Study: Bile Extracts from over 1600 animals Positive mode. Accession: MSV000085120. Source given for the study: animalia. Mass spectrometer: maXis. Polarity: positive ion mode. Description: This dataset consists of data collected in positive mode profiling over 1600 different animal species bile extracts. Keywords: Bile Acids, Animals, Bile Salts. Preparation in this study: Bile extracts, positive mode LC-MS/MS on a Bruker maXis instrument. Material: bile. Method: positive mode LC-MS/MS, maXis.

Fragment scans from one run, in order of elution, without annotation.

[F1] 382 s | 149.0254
productMz <- c(111.0470, 121.0315, 122.0304, 149.0246)
int <- c(138, 999, 79, 836)

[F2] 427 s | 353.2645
productMz <- c(131.0031, 149.0215, 168.9902, 184.0717, 231.1529, 241.1043, 264.2730, 287.1462, 313.2124, 314.2202, 329.2031, 331.2248, 332.2132, 353.2633)
int <- c(53, 53, 58, 162, 47, 59, 100, 51, 59, 50, 53, 72, 99, 999)

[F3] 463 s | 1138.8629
productMz <- c(146.9844, 597.4849, 598.4905, 721.4806, 722.4833, 723.4865, 780.5515, 781.5547, 782.5612)
int <- c(78, 106, 38, 233, 102, 33, 999, 488, 154)

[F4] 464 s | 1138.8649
productMz <- c(146.9835, 597.4867, 598.4877, 721.4814, 722.4812, 723.4924, 780.5519, 781.5554, 782.5615, 783.5652)
int <- c(100, 134, 50, 286, 106, 41, 999, 514, 160, 37)

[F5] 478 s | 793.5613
productMz <- c(146.9842, 184.0735, 185.0806, 575.5014, 597.4870, 623.5010, 721.4775, 722.4821, 747.4424, 747.5007, 748.4965, 780.5543, 781.5501, 782.5567)
int <- c(216, 999, 40, 37, 79, 88, 169, 51, 37, 90, 44, 239, 125, 70)

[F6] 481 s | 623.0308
productMz <- c(125.9994, 331.9512, 351.9557, 393.9700, 413.9787, 415.9766, 455.9993, 475.9915, 477.9891, 539.8978, 540.0069, 541.0054, 558.0169, 623.0273)
int <- c(72, 86, 101, 250, 131, 119, 203, 254, 389, 78, 999, 118, 291, 814)

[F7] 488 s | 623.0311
productMz <- c(287.9536, 289.9414, 331.9533, 351.9580, 393.9666, 413.9727, 415.9635, 455.9903, 475.9918, 477.9821, 540.0060, 540.9989, 558.0175, 623.0280)
int <- c(102, 89, 134, 112, 295, 176, 143, 189, 390, 373, 999, 183, 307, 851)

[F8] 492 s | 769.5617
productMz <- c(146.9830, 184.0744, 185.0774, 597.4841, 709.4719, 721.4804, 722.4814, 758.5712, 759.5768, 769.5563)
int <- c(108, 999, 55, 66, 33, 66, 41, 111, 58, 49)

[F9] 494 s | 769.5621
productMz <- c(146.9844, 184.0739, 185.0795, 597.4878, 709.4773, 721.4703, 722.4835, 758.5712, 759.5681, 769.5554)
int <- c(101, 999, 65, 41, 49, 61, 35, 111, 57, 33)

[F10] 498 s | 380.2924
productMz <- c(130.0673, 143.0752, 156.0780, 168.0831, 170.0997, 182.0969, 183.0701, 184.0759, 196.0774, 197.0844, 198.0921, 352.2983, 353.3007, 380.2918)
int <- c(54, 14, 18, 45, 15, 21, 54, 58, 54, 25, 42, 123, 29, 999)

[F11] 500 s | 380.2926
productMz <- c(130.0685, 143.0751, 156.0838, 168.0831, 170.0997, 182.0975, 183.0685, 184.0763, 196.0764, 197.0791, 198.0900, 352.2971, 353.3022, 380.2922)
int <- c(54, 17, 40, 56, 24, 22, 46, 65, 53, 18, 29, 112, 41, 999)

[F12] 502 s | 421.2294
productMz <- c(109.1075, 141.0803, 146.9447, 146.9833, 155.0198, 159.1206, 164.9944, 203.0213, 203.0373, 221.0518, 222.0647, 321.1378, 322.1477, 421.2269)
int <- c(70, 72, 80, 738, 80, 79, 76, 97, 93, 518, 103, 999, 68, 996)

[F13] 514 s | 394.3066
productMz <- c(130.0677, 143.0748, 156.0807, 168.0820, 169.0894, 182.0990, 183.0677, 184.0750, 196.0754, 197.0921, 198.0921, 366.3152, 367.3210, 394.3081)
int <- c(41, 22, 17, 39, 14, 37, 52, 47, 52, 17, 34, 122, 30, 999)

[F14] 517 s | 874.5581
productMz <- c(146.9842, 601.5106, 623.4974, 624.5107, 627.5284, 747.4894, 748.4984, 749.5083, 804.5425, 806.5723, 807.5727, 808.5502, 808.5933, 810.5960)
int <- c(999, 127, 421, 222, 110, 291, 271, 119, 112, 642, 339, 141, 152, 165)

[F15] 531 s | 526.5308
productMz <- c(184.0730, 251.2551, 264.2500, 523.3732, 524.5176, 526.5325)
int <- c(54, 12, 6, 6, 36, 999)

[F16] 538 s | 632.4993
productMz <- c(236.2375, 249.1458, 329.2392, 330.2222, 336.3358, 349.2332, 353.2601, 411.3042, 614.5367, 617.5953, 629.4702, 630.5200, 630.6070, 632.4972)
int <- c(20, 26, 24, 20, 28, 59, 20, 24, 21, 20, 21, 49, 19, 999)

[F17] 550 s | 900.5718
productMz <- c(146.9836, 165.0006, 184.0718, 627.5243, 649.5175, 650.5151, 773.4714, 773.5178, 774.4595, 774.5275, 832.5836, 833.5820, 834.5404, 834.5860)
int <- c(537, 94, 170, 181, 839, 395, 417, 553, 166, 304, 999, 581, 142, 97)

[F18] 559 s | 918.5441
productMz <- c(146.9843, 226.9498, 577.5219, 578.5176, 599.4922, 600.5074, 723.4958, 724.4592, 724.5099, 780.5718, 782.5642, 783.5662, 784.5698, 832.5745)
int <- c(601, 118, 200, 93, 447, 194, 470, 152, 151, 151, 999, 574, 124, 104)

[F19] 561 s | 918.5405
productMz <- c(146.9842, 577.5197, 578.5149, 599.4664, 599.5007, 600.4973, 721.4910, 723.4852, 724.4938, 725.5048, 780.5526, 782.5596, 783.5560, 784.5765)
int <- c(764, 112, 163, 200, 300, 178, 69, 303, 300, 96, 109, 999, 465, 93)

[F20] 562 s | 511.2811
productMz <- c(142.9410, 256.2696, 274.2791, 283.2713, 393.2218, 469.3644, 508.5355, 508.5905)
int <- c(999, 94, 130, 176, 99, 108, 98, 113)

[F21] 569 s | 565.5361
productMz <- c(252.2700, 253.2710, 262.2532, 264.2681, 265.2713, 266.2764, 282.2772, 283.2801)
int <- c(117, 30, 59, 999, 264, 38, 172, 48)

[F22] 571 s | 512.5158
productMz <- c(142.9374, 256.2610, 381.3699, 510.2322, 510.2795, 512.5136)
int <- c(98, 96, 31, 46, 168, 999)

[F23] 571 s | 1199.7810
productMz <- c(146.9793, 389.1720, 563.2476, 565.0788, 619.2927, 723.4957, 725.5655, 757.5378, 782.5654, 783.6073, 788.4355, 1197.7178, 1197.7644, 1199.7808)
int <- c(35, 29, 40, 29, 50, 42, 44, 40, 98, 67, 31, 52, 62, 999)

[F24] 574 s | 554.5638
productMz <- c(142.9388, 225.0193, 264.2659, 265.2773, 278.2869, 301.2326, 315.2779, 319.3218, 552.5305, 552.5610, 552.6454, 554.5619)
int <- c(30, 16, 35, 19, 17, 16, 15, 15, 81, 84, 24, 999)

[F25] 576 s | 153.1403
productMz <- c(96.0850, 98.0863, 108.0762, 111.0976, 113.1076, 125.1068, 153.1400)
int <- c(130, 40, 42, 71, 35, 69, 999)

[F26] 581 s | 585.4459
productMz <- c(123.0846, 137.0468, 264.2579, 282.2828, 300.2875, 301.2135, 302.2089, 529.3917, 530.3960, 556.4933, 556.5298, 582.5745, 583.4763, 585.4455)
int <- c(45, 66, 49, 47, 65, 65, 62, 129, 44, 45, 109, 66, 82, 999)

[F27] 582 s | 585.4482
productMz <- c(97.1077, 134.0608, 175.0282, 282.2746, 283.2332, 284.2961, 301.2202, 459.2330, 529.3816, 530.3970, 556.5098, 582.4578, 583.4641, 585.4487)
int <- c(73, 63, 61, 101, 69, 54, 86, 58, 64, 60, 90, 59, 58, 999)

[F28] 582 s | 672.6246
productMz <- c(156.9862, 200.9444, 216.9187, 264.2811, 325.1982, 387.3805, 601.5318, 602.4111, 604.5233, 605.5569, 669.5225, 670.4526, 672.6268)
int <- c(69, 68, 49, 69, 98, 54, 111, 49, 83, 59, 49, 56, 999)

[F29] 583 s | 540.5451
productMz <- c(135.0051, 200.9574, 252.2664, 256.2627, 264.2694, 265.2696, 266.2930, 282.2793, 284.2964, 522.5235, 523.4921, 538.4486, 538.5335, 540.5482)
int <- c(24, 27, 25, 32, 94, 35, 25, 46, 66, 32, 14, 26, 164, 999)

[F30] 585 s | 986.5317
productMz <- c(146.9846, 226.9531, 421.2299, 577.5154, 599.4844, 600.5192, 723.4912, 724.4968, 780.5477, 782.5753, 783.5717, 784.5349, 784.5923, 850.5752)
int <- c(500, 186, 196, 68, 216, 140, 392, 165, 116, 999, 585, 90, 90, 67)

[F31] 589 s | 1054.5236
productMz <- c(146.9872, 226.9551, 599.4922, 723.4211, 723.4876, 724.5107, 780.5496, 782.5766, 783.4534, 783.5664, 784.5453, 848.5283, 850.5650, 918.5482)
int <- c(239, 116, 119, 77, 306, 100, 103, 999, 124, 557, 66, 56, 85, 61)

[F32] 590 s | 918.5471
productMz <- c(146.9828, 577.4924, 577.5298, 599.4952, 600.5038, 723.4955, 724.4911, 780.5553, 782.4086, 782.5683, 783.4775, 783.5673, 784.5441, 784.5876)
int <- c(712, 212, 183, 370, 263, 527, 272, 113, 122, 999, 93, 423, 141, 120)

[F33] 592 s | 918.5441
productMz <- c(146.9815, 226.9514, 257.1355, 577.5152, 599.5029, 600.4990, 685.4080, 721.4793, 723.4969, 724.4836, 780.5574, 782.5656, 783.5660, 784.5883)
int <- c(618, 98, 208, 156, 447, 170, 108, 114, 370, 209, 136, 999, 385, 115)

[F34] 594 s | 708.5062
productMz <- c(184.0744, 439.1685, 439.2096, 495.1937, 495.2624, 496.2655, 551.2328, 551.3263, 552.3301, 607.3831, 608.3726, 609.3995, 663.4416, 664.4699)
int <- c(179, 66, 303, 122, 999, 243, 109, 938, 291, 548, 218, 70, 430, 168)

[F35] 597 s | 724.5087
productMz <- c(588.5330, 589.5339, 590.5386, 685.4355, 686.4395, 687.4386)
int <- c(999, 400, 98, 981, 379, 46)

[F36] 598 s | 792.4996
productMz <- c(146.9822, 158.9654, 184.0750, 185.0809, 226.8997, 226.9516, 542.4770, 588.5258, 589.5146, 590.5154, 611.5091, 666.4962, 789.6479)
int <- c(157, 749, 999, 142, 33, 539, 41, 452, 107, 48, 67, 36, 43)

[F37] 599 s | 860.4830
productMz <- c(146.9796, 158.9671, 198.1335, 226.9510, 227.9568, 294.9403, 542.4800, 588.5282, 589.5367, 675.5376)
int <- c(53, 350, 75, 999, 47, 46, 30, 163, 106, 49)

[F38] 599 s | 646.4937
productMz <- c(264.2752, 334.3160, 361.2711, 510.2570, 588.4019, 588.5342, 589.4553, 589.5300, 589.5780, 590.5386, 643.5191, 644.4969, 644.5529, 644.5916)
int <- c(168, 57, 62, 57, 87, 999, 79, 288, 125, 83, 141, 82, 75, 104)

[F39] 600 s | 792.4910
productMz <- c(146.9836, 158.9653, 184.0745, 185.0758, 226.9499, 227.9493, 588.4458, 588.5304, 589.4767, 589.5327, 611.5013, 612.5056, 666.4772, 735.4969)
int <- c(209, 654, 999, 79, 409, 41, 47, 322, 62, 140, 41, 46, 42, 44)

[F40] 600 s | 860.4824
productMz <- c(146.9866, 158.9659, 198.1268, 226.9498, 294.9436, 588.5234, 589.5212, 675.5099, 794.5668)
int <- c(54, 411, 60, 999, 35, 141, 72, 33, 36)

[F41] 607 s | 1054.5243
productMz <- c(146.9816, 158.9670, 226.9523, 599.4822, 723.4865, 724.5054, 780.5269, 782.3253, 782.4938, 782.5750, 783.5776, 784.5225, 784.5775, 850.5568)
int <- c(210, 81, 203, 156, 260, 78, 94, 64, 214, 999, 588, 89, 262, 67)

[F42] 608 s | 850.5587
productMz <- c(146.9841, 216.9270, 577.5109, 578.5121, 599.4993, 600.4968, 723.4938, 724.4984, 725.5076, 780.5521, 782.5656, 783.5663, 784.5494, 784.5768)
int <- c(759, 79, 225, 88, 390, 173, 465, 242, 70, 92, 999, 427, 60, 69)

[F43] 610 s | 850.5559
productMz <- c(146.9841, 216.9238, 226.9527, 577.5181, 599.5020, 600.4929, 723.4944, 724.4387, 724.4915, 725.5074, 780.5604, 782.5677, 783.5642, 784.5858)
int <- c(875, 147, 77, 246, 441, 190, 495, 83, 212, 82, 74, 999, 441, 116)

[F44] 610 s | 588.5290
productMz <- c(112.0968, 239.9058, 281.2442, 514.5123, 514.5488, 546.5829, 557.5292, 585.5161, 586.5663, 588.5226)
int <- c(50, 53, 51, 52, 86, 60, 86, 100, 96, 999)

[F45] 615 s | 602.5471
productMz <- c(135.0026, 183.0751, 218.9255, 226.9475, 233.8832, 250.2469, 270.9809, 336.2723, 469.0145, 587.5583, 602.5471)
int <- c(46, 50, 58, 36, 40, 58, 63, 43, 42, 38, 999)

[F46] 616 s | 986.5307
productMz <- c(146.9840, 216.9275, 218.9210, 226.9536, 421.2283, 599.4265, 599.4858, 723.4940, 724.4896, 780.5655, 782.5701, 783.5659, 784.5256, 784.5679)
int <- c(224, 91, 95, 193, 327, 124, 121, 331, 144, 78, 999, 475, 145, 170)

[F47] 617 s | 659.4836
productMz <- c(135.0080, 301.2122, 588.4742, 588.5339, 590.5425, 591.3653, 591.4157, 591.4926, 592.2660, 592.3979, 592.5016, 593.4991, 656.5800, 657.4931)
int <- c(58, 31, 36, 77, 189, 32, 108, 999, 32, 37, 493, 94, 53, 70)

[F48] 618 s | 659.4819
productMz <- c(135.0015, 301.2133, 327.2381, 588.5292, 589.5184, 590.5013, 590.5568, 591.4963, 592.3995, 592.5019, 593.5001)
int <- c(34, 63, 34, 39, 32, 44, 76, 999, 30, 392, 141)

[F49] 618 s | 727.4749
productMz <- c(146.9801, 158.9688, 542.4935, 543.4918, 588.5441, 590.5486, 591.4945, 592.4985, 593.5056, 602.5387, 666.4848, 685.3639, 685.4289, 686.4399)
int <- c(75, 51, 99, 57, 50, 153, 999, 482, 115, 54, 69, 84, 274, 148)

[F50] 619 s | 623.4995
productMz <- c(216.8962, 216.9199, 226.9482, 331.9385, 343.2578, 393.9647, 475.9878, 477.9764, 540.0065, 540.9922, 558.0160, 620.6090, 621.4029, 621.9384)
int <- c(156, 163, 196, 156, 667, 266, 200, 236, 999, 154, 368, 154, 195, 370)

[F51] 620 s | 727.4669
productMz <- c(146.9832, 226.9516, 419.3022, 542.4871, 543.4971, 590.5278, 591.4927, 592.4964, 593.4957, 602.5499, 685.3568, 685.4327, 686.4421, 725.5637)
int <- c(114, 142, 110, 217, 107, 160, 999, 433, 109, 107, 253, 659, 243, 149)

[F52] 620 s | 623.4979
productMz <- c(216.9285, 226.9509, 237.2442, 238.2408, 297.2889, 343.2643, 353.9532, 393.9757, 455.9811, 475.9946, 477.9891, 540.0009, 558.0094, 558.0499)
int <- c(383, 323, 211, 168, 177, 999, 192, 237, 338, 441, 472, 917, 205, 194)

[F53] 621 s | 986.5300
productMz <- c(146.9827, 216.9259, 226.9296, 226.9526, 599.4920, 600.5097, 723.3991, 723.4856, 724.4988, 780.5651, 782.5681, 783.5089, 783.5676, 784.5610)
int <- c(327, 260, 117, 209, 115, 183, 109, 302, 198, 111, 999, 217, 594, 166)

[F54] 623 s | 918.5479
productMz <- c(146.9821, 226.9556, 577.4705, 577.5213, 599.5060, 600.5062, 721.4564, 723.4950, 724.4955, 780.5481, 782.4904, 782.5653, 783.5770, 784.5953)
int <- c(659, 269, 79, 211, 484, 175, 83, 402, 219, 89, 246, 999, 678, 129)

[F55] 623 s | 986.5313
productMz <- c(146.9835, 216.9265, 226.9534, 362.8973, 421.2287, 599.5015, 600.5072, 722.4829, 723.4922, 724.5089, 780.5599, 782.5703, 783.5750, 784.5839)
int <- c(342, 74, 219, 66, 67, 186, 82, 74, 274, 125, 137, 999, 605, 150)

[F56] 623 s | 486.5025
productMz <- c(158.9649, 213.0129, 216.9222, 221.0334, 226.9193, 226.9653, 321.1300, 413.2263, 413.2592, 420.2351, 421.2298, 422.2268, 486.5032)
int <- c(47, 26, 106, 26, 27, 25, 32, 30, 26, 24, 42, 28, 999)

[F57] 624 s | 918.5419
productMz <- c(146.9840, 226.9539, 577.5195, 599.4955, 600.4991, 723.4128, 723.4988, 724.5014, 780.5352, 781.5618, 782.5630, 783.4734, 783.5697, 784.5598)
int <- c(810, 249, 280, 322, 189, 110, 472, 334, 90, 66, 999, 67, 461, 113)

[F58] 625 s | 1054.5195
productMz <- c(146.9872, 216.9256, 226.9473, 352.8858, 599.5179, 600.5046, 723.4938, 780.5306, 782.4032, 782.4935, 782.5634, 783.4556, 783.5664, 784.5696)
int <- c(121, 257, 221, 179, 131, 97, 362, 109, 102, 299, 999, 114, 459, 219)

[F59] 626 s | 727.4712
productMz <- c(146.9863, 158.9655, 184.0731, 542.5036, 591.2845, 591.3829, 591.4963, 592.3895, 592.4388, 592.4935, 666.4794, 685.4227, 686.4321, 725.5518)
int <- c(107, 127, 85, 118, 68, 109, 999, 92, 136, 572, 68, 285, 213, 95)

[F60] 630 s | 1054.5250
productMz <- c(146.9838, 226.9514, 599.4816, 599.5058, 723.4849, 724.5023, 725.4834, 780.5700, 781.5385, 782.5652, 783.4462, 783.5719, 784.5655, 850.5443)
int <- c(240, 468, 79, 97, 222, 93, 83, 153, 90, 999, 82, 471, 150, 94)

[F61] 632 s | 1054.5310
productMz <- c(135.0085, 146.9779, 216.9245, 226.9556, 591.4952, 600.5081, 723.4189, 723.5043, 724.4759, 782.3873, 782.5670, 783.5731, 784.5764, 850.5777)
int <- c(68, 105, 69, 286, 103, 69, 88, 166, 83, 80, 999, 428, 165, 69)

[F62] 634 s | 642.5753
productMz <- c(105.0643, 153.0056, 269.1646, 283.2646, 284.2675, 311.2910, 319.2969, 359.2414, 367.1326, 438.1918, 510.2660, 557.0057, 595.5529, 642.5741)
int <- c(26, 28, 26, 44, 96, 26, 26, 35, 26, 26, 27, 26, 27, 999)

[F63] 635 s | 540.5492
productMz <- c(135.0048, 200.9490, 224.9815, 252.2709, 256.2467, 256.2679, 257.2496, 283.2567, 283.2887, 380.1123, 422.1098, 538.5301, 540.5462)
int <- c(155, 119, 31, 44, 33, 60, 28, 37, 41, 29, 33, 115, 999)

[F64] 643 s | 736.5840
productMz <- c(184.0741, 185.0800, 200.9515, 226.9546, 270.9838, 345.2666, 668.4103, 668.5934, 669.4445, 669.5232, 669.5974, 670.5976, 672.5792, 734.4922)
int <- c(999, 110, 40, 92, 33, 35, 40, 804, 40, 120, 456, 103, 30, 32)

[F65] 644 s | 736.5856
productMz <- c(125.0056, 134.9853, 184.0745, 185.0753, 226.9503, 668.5943, 669.5274, 669.5975, 670.6016, 734.5687)
int <- c(41, 38, 999, 58, 52, 670, 88, 379, 87, 34)

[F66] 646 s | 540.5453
productMz <- c(129.9925, 134.0078, 134.9767, 135.0065, 136.0033, 200.9593, 226.9547, 256.2639, 270.9773, 538.5377, 540.5506)
int <- c(45, 44, 78, 167, 42, 62, 45, 64, 56, 106, 999)

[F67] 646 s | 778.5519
productMz <- c(146.9818, 164.9973, 184.0768, 575.5038, 577.5157, 597.4803, 599.4149, 599.4977, 600.4983, 642.5797, 643.5807, 723.4460, 723.4910, 776.6747)
int <- c(999, 89, 113, 68, 309, 123, 92, 545, 68, 403, 214, 224, 491, 103)

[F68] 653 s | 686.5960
productMz <- c(134.9962, 329.2421, 349.2107, 350.2224, 616.5486, 617.5362, 618.5214, 619.3941, 619.4573, 619.5266, 620.4312, 620.5228, 621.5450, 686.5973)
int <- c(95, 59, 69, 57, 97, 94, 58, 64, 154, 716, 114, 374, 121, 999)

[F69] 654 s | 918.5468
productMz <- c(146.9839, 226.9549, 252.9770, 577.5094, 599.5032, 600.5126, 723.4973, 724.4938, 725.5073, 782.5692, 783.5696, 784.5753, 784.6085, 850.5591)
int <- c(576, 144, 78, 110, 479, 120, 432, 244, 62, 999, 402, 98, 104, 98)

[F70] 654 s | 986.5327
productMz <- c(146.9812, 158.9681, 226.9518, 577.5332, 599.4321, 599.4995, 600.5228, 723.4813, 724.4978, 780.5485, 782.5710, 783.5769, 784.5614, 784.6154)
int <- c(252, 71, 132, 72, 66, 78, 73, 267, 125, 86, 999, 407, 109, 66)

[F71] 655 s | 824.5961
productMz <- c(146.9845, 158.9671, 226.9520, 551.4973, 573.4772, 686.5981, 687.5508, 687.6173, 688.5486, 688.6216, 689.6227, 690.5921, 697.4700, 756.5474)
int <- c(297, 185, 180, 121, 139, 454, 118, 326, 290, 999, 628, 103, 124, 185)

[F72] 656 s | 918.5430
productMz <- c(146.9841, 158.9554, 226.9480, 599.4980, 600.4930, 600.5172, 723.4935, 724.4803, 780.5530, 782.4343, 782.5706, 783.5668, 784.5785, 850.6656)
int <- c(868, 129, 151, 377, 183, 184, 658, 213, 144, 196, 999, 526, 145, 182)

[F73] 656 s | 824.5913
productMz <- c(146.9844, 158.9631, 226.9482, 551.5129, 619.5110, 620.5078, 686.5972, 687.6106, 688.6202, 689.6299, 690.6276, 697.4659, 756.5476, 757.5261)
int <- c(188, 170, 106, 79, 165, 64, 338, 265, 999, 479, 153, 106, 165, 69)

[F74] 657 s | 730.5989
productMz <- c(135.0024, 184.0732, 660.5998, 661.5997, 662.4227, 662.6066, 663.4945, 663.6087, 664.5997, 665.6190, 728.5114, 728.6037)
int <- c(70, 197, 178, 122, 44, 999, 65, 324, 116, 34, 34, 34)

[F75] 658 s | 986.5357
productMz <- c(146.9809, 226.9512, 599.4796, 600.5019, 721.4838, 723.4280, 723.4900, 724.4995, 782.4115, 782.4545, 782.5607, 783.5693, 784.5732, 850.6476)
int <- c(256, 264, 280, 86, 142, 101, 321, 149, 92, 83, 999, 543, 204, 78)

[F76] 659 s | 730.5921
productMz <- c(135.0070, 184.0729, 447.2867, 660.5393, 660.5878, 661.5733, 662.4554, 662.5017, 662.6060, 663.4402, 663.6058, 664.6182, 685.4380, 727.4896)
int <- c(42, 275, 53, 107, 195, 77, 87, 88, 999, 47, 435, 132, 41, 38)

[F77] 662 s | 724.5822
productMz <- c(542.4773, 656.5084, 656.5933, 657.5136, 657.5972, 658.6017, 666.4833, 685.4595)
int <- c(40, 197, 999, 57, 361, 88, 42, 42)

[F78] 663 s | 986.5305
productMz <- c(146.9875, 226.9498, 577.5192, 599.5026, 721.4844, 723.4764, 724.4918, 780.5076, 782.4281, 782.5624, 783.5652, 784.5704, 850.5687, 850.6473)
int <- c(218, 265, 142, 243, 111, 419, 111, 122, 125, 999, 467, 150, 111, 98)

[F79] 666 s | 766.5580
productMz <- c(135.0041, 183.0741, 184.0757, 185.0774, 226.9500, 630.4470, 630.5783, 631.5805, 632.5816, 698.5529, 756.5988, 763.1824, 764.1061, 764.1906)
int <- c(41, 38, 247, 88, 37, 46, 999, 430, 100, 39, 41, 149, 48, 152)

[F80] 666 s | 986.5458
productMz <- c(146.9831, 158.9618, 226.9584, 577.5220, 599.5021, 600.5251, 722.5015, 723.4938, 724.4960, 782.3954, 782.4738, 782.5688, 783.5637, 784.5867)
int <- c(331, 95, 259, 73, 215, 70, 68, 376, 197, 109, 192, 999, 447, 131)

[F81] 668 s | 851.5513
productMz <- c(146.9842, 158.9647, 577.5185, 578.5247, 599.4989, 600.4422, 600.5087, 601.4956, 723.4979, 724.4961, 725.4998, 782.5682, 783.5728, 784.5714)
int <- c(999, 76, 201, 78, 416, 67, 218, 85, 567, 275, 109, 852, 517, 112)

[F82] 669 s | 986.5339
productMz <- c(146.9821, 226.9522, 599.5086, 600.4993, 723.4399, 723.4998, 724.4471, 724.4971, 725.5042, 782.4515, 782.5569, 783.5689, 784.5790, 784.6113)
int <- c(304, 169, 301, 120, 179, 375, 115, 205, 91, 129, 999, 508, 136, 132)

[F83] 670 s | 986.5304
productMz <- c(146.9855, 158.9648, 226.9507, 599.5043, 723.4943, 724.4734, 724.5131, 780.5589, 782.4083, 782.4674, 782.5667, 783.5080, 783.5750, 784.5885)
int <- c(315, 84, 128, 179, 314, 104, 125, 115, 71, 154, 999, 110, 278, 89)

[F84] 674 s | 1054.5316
productMz <- c(146.9841, 226.9513, 243.9450, 362.9211, 577.5037, 599.5004, 723.4933, 725.4979, 780.5461, 782.4372, 782.5627, 783.4838, 783.5671, 784.5668)
int <- c(106, 183, 62, 62, 61, 123, 205, 78, 92, 90, 999, 74, 456, 137)

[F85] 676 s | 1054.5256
productMz <- c(146.9840, 226.9542, 317.9578, 421.2338, 599.4805, 600.4956, 601.5276, 723.4941, 724.4918, 782.3947, 782.5734, 783.5852, 784.5537, 851.5536)
int <- c(224, 106, 51, 56, 94, 50, 49, 160, 124, 46, 999, 322, 81, 54)

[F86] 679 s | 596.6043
productMz <- c(134.9447, 236.2313, 256.9161, 312.3287, 325.1721, 596.6075)
int <- c(48, 78, 41, 44, 47, 999)

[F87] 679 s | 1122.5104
productMz <- c(226.9474, 599.5191, 723.4916, 724.4622, 782.5638, 783.4987, 783.5704, 784.5104, 784.5731, 809.6075, 832.5624, 833.5717, 850.5490, 852.5508)
int <- c(89, 68, 173, 64, 999, 148, 326, 63, 156, 65, 66, 62, 158, 61)

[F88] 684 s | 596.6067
productMz <- c(158.9662, 255.9802, 264.2737, 268.2906, 311.2941, 325.0220, 594.5007, 594.5827, 596.6109)
int <- c(100, 59, 45, 43, 74, 43, 45, 55, 999)

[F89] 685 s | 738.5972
productMz <- c(184.0761, 670.6072, 671.6149, 672.6113)
int <- c(110, 999, 451, 108)

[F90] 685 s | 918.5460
productMz <- c(146.9864, 226.9519, 577.4868, 577.5215, 599.4139, 599.5063, 600.4702, 600.5072, 723.4890, 724.4943, 780.5164, 782.5593, 783.5682, 784.5657)
int <- c(916, 152, 156, 192, 126, 540, 126, 190, 627, 290, 109, 999, 520, 152)

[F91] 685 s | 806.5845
productMz <- c(146.9839, 184.0747, 623.5050, 625.4994, 627.5360, 670.6097, 671.6132, 672.6228, 749.5106, 804.6707)
int <- c(142, 207, 40, 58, 40, 999, 445, 121, 36, 30)
